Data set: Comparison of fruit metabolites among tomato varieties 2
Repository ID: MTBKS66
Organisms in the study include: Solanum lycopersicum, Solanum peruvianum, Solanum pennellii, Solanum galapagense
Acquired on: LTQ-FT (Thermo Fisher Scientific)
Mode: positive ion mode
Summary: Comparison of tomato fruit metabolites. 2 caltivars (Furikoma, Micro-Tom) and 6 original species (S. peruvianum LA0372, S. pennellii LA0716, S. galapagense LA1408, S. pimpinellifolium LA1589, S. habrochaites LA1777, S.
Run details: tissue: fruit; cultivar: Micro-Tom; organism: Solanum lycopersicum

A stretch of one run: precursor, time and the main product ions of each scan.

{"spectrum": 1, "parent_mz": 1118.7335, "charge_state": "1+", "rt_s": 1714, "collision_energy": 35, "mass": [658.2291, 779.3220, 794.4775, 824.5234, 853.1462, 856.5671, 1074.9879, 1100.4227], "int": [30, 27, 100, 9, 17, 12, 32, 6]}

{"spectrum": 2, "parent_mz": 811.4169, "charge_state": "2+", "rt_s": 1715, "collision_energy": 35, "mass": [666.2031, 666.9765, 680.2404, 680.8681, 681.4910, 722.9338, 728.1367, 736.7888, 737.4824, 788.5532, 793.6497, 794.3231, 801.9340, 994.5239, 1065.5142, 1066.4229, 1164.5466, 1165.5255, 1166.5819, 1221.4685, 1222.5349, 1223.6233], "int": [10, 4, 53, 15, 3, 15, 5, 100, 39, 24, 14, 4, 3, 2, 5, 8, 9, 18, 5, 3, 8, 4]}

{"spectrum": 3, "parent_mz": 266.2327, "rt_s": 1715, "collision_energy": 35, "mass": [118.9533, 138.0495, 149.0633, 150.1821, 164.0363, 166.1276, 167.1094, 174.0880, 195.0127, 202.0046, 223.0002, 234.0260, 238.0158, 238.9724, 247.9801, 249.1497], "int": [4, 5, 44, 3, 9, 10, 6, 5, 3, 54, 3, 4, 100, 3, 2, 6]}

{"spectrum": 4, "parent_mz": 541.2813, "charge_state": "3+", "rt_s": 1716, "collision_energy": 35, "mass": [491.3908, 497.9329, 509.7082, 525.7955, 680.0461, 736.5268], "int": [10, 4, 9, 5, 5, 100]}

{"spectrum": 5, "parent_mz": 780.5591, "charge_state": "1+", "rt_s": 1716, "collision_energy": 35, "mass": [256.9647, 380.1829, 455.4556, 481.4658, 493.7106, 518.2308, 521.3690, 578.3032, 580.2099, 600.2352, 618.0841, 631.0493, 634.4688, 662.3002, 671.5807, 697.5605, 698.5369, 717.3948, 736.4370, 744.3874, 748.1540, 762.2349], "int": [29, 22, 52, 29, 23, 37, 55, 47, 43, 41, 97, 34, 61, 73, 89, 30, 41, 34, 67, 37, 29, 100]}

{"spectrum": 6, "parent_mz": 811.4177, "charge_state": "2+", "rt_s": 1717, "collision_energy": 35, "mass": [666.4680, 680.4007, 681.3384, 722.9029, 728.4802, 736.8901, 737.8996, 788.4539, 793.6268, 802.1765, 994.3597, 995.4128, 1065.4347, 1066.4622, 1164.4677, 1165.5125, 1166.5746, 1221.4081, 1222.3994, 1223.5107], "int": [9, 46, 5, 15, 2, 100, 6, 19, 7, 2, 2, 5, 4, 7, 6, 16, 4, 2, 9, 2]}

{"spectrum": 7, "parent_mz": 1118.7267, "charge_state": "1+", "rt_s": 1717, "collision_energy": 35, "mass": [397.4415, 608.5410, 630.2980, 734.7634, 758.1731, 760.3839, 776.4150, 809.1395, 956.7310, 1073.7726], "int": [19, 41, 17, 55, 100, 18, 13, 34, 12, 44]}

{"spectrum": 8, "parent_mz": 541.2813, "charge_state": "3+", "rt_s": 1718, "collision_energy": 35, "mass": [491.3774, 497.7894, 509.7925, 525.6137, 680.1070, 736.5477, 737.4559], "int": [13, 5, 10, 5, 5, 100, 3]}

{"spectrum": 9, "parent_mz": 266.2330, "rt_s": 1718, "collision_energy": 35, "mass": [119.0225, 149.1054, 164.1245, 166.0806, 167.0619, 174.0341, 195.0591, 202.0358, 207.0203, 222.9245, 225.0293, 234.0984, 237.9627, 247.9382, 249.0468], "int": [2, 78, 7, 12, 6, 5, 4, 64, 7, 4, 3, 7, 100, 3, 5]}

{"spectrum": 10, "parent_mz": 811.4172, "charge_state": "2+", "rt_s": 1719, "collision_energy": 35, "mass": [308.2797, 666.1974, 666.9216, 680.4692, 722.9483, 728.1677, 736.9471, 737.9623, 788.5132, 793.6390, 995.4395, 1065.4552, 1066.4519, 1164.5104, 1165.4949, 1166.5688, 1222.5259, 1223.5244], "int": [3, 10, 4, 47, 11, 5, 100, 3, 19, 8, 3, 4, 5, 5, 13, 5, 7, 2]}

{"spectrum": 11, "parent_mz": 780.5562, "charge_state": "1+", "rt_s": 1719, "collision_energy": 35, "mass": [445.4518, 501.4124, 502.2972, 516.1213, 518.2463, 520.1913, 552.3327, 559.2967, 597.4340, 616.1459, 618.2291, 623.6329, 631.4255, 650.4734, 662.6599, 697.2464, 698.2586, 703.7104, 736.3207, 744.1223, 748.3970, 762.2158], "int": [9, 18, 32, 14, 13, 42, 9, 10, 14, 15, 74, 14, 27, 17, 14, 33, 11, 8, 26, 17, 16, 100]}

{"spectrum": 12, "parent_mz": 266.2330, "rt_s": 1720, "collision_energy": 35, "mass": [119.1133, 149.1043, 166.0563, 167.1418, 174.0141, 195.1792, 201.9298, 208.2063, 221.0450, 222.1967, 223.0046, 234.0346, 238.0787, 239.1061, 248.0428, 249.1039, 257.2159, 257.8453], "int": [3, 62, 10, 6, 6, 9, 46, 2, 4, 3, 3, 5, 100, 2, 3, 7, 2, 2]}

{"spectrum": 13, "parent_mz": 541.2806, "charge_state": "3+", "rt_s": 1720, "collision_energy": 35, "mass": [491.3356, 497.8420, 509.6481, 525.7408, 680.0764, 736.5455, 737.4146], "int": [14, 3, 6, 5, 5, 100, 4]}

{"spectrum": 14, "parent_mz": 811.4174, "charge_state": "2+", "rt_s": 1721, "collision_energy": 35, "mass": [665.7303, 666.3563, 666.9607, 680.4086, 681.3931, 722.9677, 727.8231, 728.4542, 736.4995, 737.1702, 788.3802, 789.1468, 793.6747, 801.7844, 995.4781, 1066.4507, 1067.5299, 1164.4865, 1165.4919, 1166.5261, 1221.7290, 1222.4945], "int": [3, 9, 4, 56, 4, 13, 3, 3, 24, 100, 14, 5, 10, 3, 3, 8, 4, 7, 16, 4, 5, 8]}

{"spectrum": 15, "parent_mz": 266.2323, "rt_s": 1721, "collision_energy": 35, "mass": [137.9276, 149.0578, 150.1641, 164.2024, 166.1775, 167.0537, 173.9894, 202.0746, 207.0794, 208.1852, 221.0991, 234.1012, 237.9823, 248.1503, 249.2340, 251.2167, 258.0203], "int": [2, 58, 4, 6, 7, 6, 6, 52, 3, 2, 3, 3, 100, 3, 11, 2, 4]}

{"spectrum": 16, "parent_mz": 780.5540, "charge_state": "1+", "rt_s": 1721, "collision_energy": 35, "mass": [478.4557, 497.5543, 500.1989, 502.4963, 507.5239, 520.5111, 559.0723, 586.5005, 600.4365, 605.4196, 617.5745, 618.4147, 662.0516, 666.2968, 697.4190, 704.4539, 744.2408, 744.8754, 748.2679, 752.0840, 762.1399, 763.1049], "int": [12, 19, 24, 36, 13, 18, 10, 10, 29, 13, 38, 64, 15, 11, 11, 16, 18, 27, 17, 11, 100, 16]}

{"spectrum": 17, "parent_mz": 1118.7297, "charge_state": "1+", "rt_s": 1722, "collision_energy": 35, "mass": [794.3218, 795.3014, 829.2437, 849.6115, 908.6466, 914.3105, 955.4882, 956.4081, 1038.2594, 1056.7086, 1075.4971, 1087.4421], "int": [38, 27, 100, 36, 22, 44, 10, 53, 26, 5, 22, 24]}

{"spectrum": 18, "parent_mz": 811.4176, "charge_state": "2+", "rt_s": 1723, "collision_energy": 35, "mass": [666.4193, 680.2632, 681.0751, 722.8004, 723.4099, 728.0645, 736.9216, 737.9440, 788.2613, 788.9520, 793.6714, 794.4749, 801.9805, 994.4329, 1065.3738, 1066.4885, 1164.4672, 1165.5374, 1166.5422, 1221.6057, 1222.5760, 1223.5142], "int": [15, 41, 10, 11, 4, 5, 100, 4, 10, 5, 7, 3, 3, 2, 2, 5, 6, 17, 5, 5, 8, 3]}

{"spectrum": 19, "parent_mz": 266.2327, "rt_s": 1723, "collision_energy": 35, "mass": [119.0800, 138.1340, 149.0419, 149.9541, 164.0941, 165.9478, 167.0300, 174.1164, 195.1341, 201.9697, 207.1158, 222.2170, 223.1962, 233.9220, 238.0095, 239.0350, 248.1118, 249.2935, 258.0013], "int": [3, 3, 47, 2, 6, 7, 6, 6, 5, 50, 2, 5, 3, 4, 100, 4, 4, 6, 4]}

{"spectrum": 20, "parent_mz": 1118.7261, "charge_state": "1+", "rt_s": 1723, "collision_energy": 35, "mass": [407.4760, 529.4327, 558.3922, 609.6177, 648.1563, 957.0231, 1017.6716, 1020.4331, 1081.9816, 1087.7378], "int": [11, 16, 12, 63, 9, 42, 20, 26, 54, 100]}

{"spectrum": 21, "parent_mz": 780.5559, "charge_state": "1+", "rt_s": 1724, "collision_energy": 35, "mass": [225.0997, 381.9011, 500.4449, 518.3638, 520.3211, 557.4442, 590.3832, 600.5936, 617.4612, 618.3504, 626.1932, 638.0770, 662.2953, 680.3346, 682.2911, 697.4620, 715.1620, 730.3305, 744.3049, 748.4182, 760.3522, 762.1125], "int": [17, 10, 21, 21, 10, 18, 17, 14, 27, 100, 16, 9, 43, 24, 17, 20, 16, 11, 13, 24, 9, 54]}

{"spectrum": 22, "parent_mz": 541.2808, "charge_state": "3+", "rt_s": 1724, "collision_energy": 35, "mass": [491.3839, 497.9556, 509.6630, 525.6387, 680.0349, 736.5189, 737.4152], "int": [12, 5, 10, 6, 5, 100, 5]}

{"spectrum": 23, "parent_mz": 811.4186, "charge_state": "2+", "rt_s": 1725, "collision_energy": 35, "mass": [308.1352, 666.3776, 680.3972, 681.4614, 723.0052, 727.6997, 728.4786, 736.9058, 737.9187, 788.2548, 788.8799, 793.6990, 794.3925, 802.5598, 995.5191, 1065.5007, 1066.4712, 1164.6550, 1165.5110, 1166.4805, 1221.6538, 1222.5962], "int": [2, 11, 51, 3, 11, 2, 3, 100, 5, 11, 8, 12, 3, 3, 3, 3, 5, 9, 16, 4, 2, 9]}

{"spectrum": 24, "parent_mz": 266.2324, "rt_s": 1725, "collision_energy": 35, "mass": [137.9762, 149.0388, 150.1761, 164.2049, 166.1447, 167.1545, 174.0014, 175.0686, 195.0605, 202.0228, 203.0765, 207.2086, 223.0968, 234.0071, 237.9624, 239.1167, 249.0477, 258.2615], "int": [4, 53, 3, 5, 18, 10, 7, 2, 4, 61, 3, 4, 6, 7, 100, 4, 4, 3]}

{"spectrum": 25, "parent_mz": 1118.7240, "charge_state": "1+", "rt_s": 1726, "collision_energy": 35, "mass": [341.1277, 497.4511, 630.8768, 806.3188, 956.1006], "int": [83, 100, 38, 37, 68]}

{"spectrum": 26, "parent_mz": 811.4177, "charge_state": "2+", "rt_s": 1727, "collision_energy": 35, "mass": [666.2090, 666.9140, 680.2515, 680.9952, 722.8632, 723.5480, 727.7082, 728.3589, 736.7714, 737.4868, 788.6002, 793.3030, 794.0314, 802.0785, 994.3774, 995.4379, 1066.4948, 1164.4482, 1165.5381, 1166.5554, 1221.4528, 1222.5156], "int": [17, 6, 53, 16, 11, 4, 5, 3, 100, 35, 23, 5, 6, 5, 3, 3, 7, 9, 18, 6, 3, 8]}

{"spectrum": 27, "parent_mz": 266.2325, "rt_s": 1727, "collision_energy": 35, "mass": [138.0578, 149.1174, 164.0183, 166.0093, 167.1393, 174.0002, 175.0663, 195.1548, 201.9995, 202.9462, 208.1738, 223.1617, 224.1538, 233.9904, 238.0242, 239.1865, 249.1539, 251.0411, 257.2869], "int": [5, 70, 12, 7, 9, 8, 2, 9, 55, 4, 4, 4, 2, 3, 100, 3, 9, 4, 5]}

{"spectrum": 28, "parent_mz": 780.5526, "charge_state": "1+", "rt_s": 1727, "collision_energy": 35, "mass": [281.2390, 500.5227, 502.3694, 543.2963, 600.3989, 617.3675, 618.3318, 680.3813, 697.4484, 698.2819, 705.8251, 721.2427, 722.8322, 730.3527, 736.4865, 746.1540, 747.4673, 748.4592, 754.6247, 756.1813, 761.6140, 762.4413], "int": [12, 38, 39, 14, 20, 18, 57, 15, 80, 13, 20, 11, 18, 22, 18, 14, 15, 12, 21, 20, 24, 100]}

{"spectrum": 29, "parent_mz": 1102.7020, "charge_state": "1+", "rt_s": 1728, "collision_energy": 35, "mass": [339.1739, 357.2203, 485.2245, 486.2438, 487.2853, 536.1414, 599.1952, 607.2749, 608.4314, 647.1515, 648.2797, 665.2275, 666.3088, 746.4408, 874.5562, 892.4091, 893.4600, 970.5007, 971.4541, 989.5394, 1044.4075, 1084.5095], "int": [10, 4, 11, 22, 5, 6, 6, 8, 6, 19, 25, 63, 100, 7, 9, 8, 6, 6, 8, 7, 28, 55]}

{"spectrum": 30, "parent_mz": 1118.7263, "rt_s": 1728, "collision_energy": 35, "mass": [620.6965, 668.5153, 715.3456, 794.5665, 833.3738, 955.5695], "int": [25, 21, 15, 16, 18, 100]}
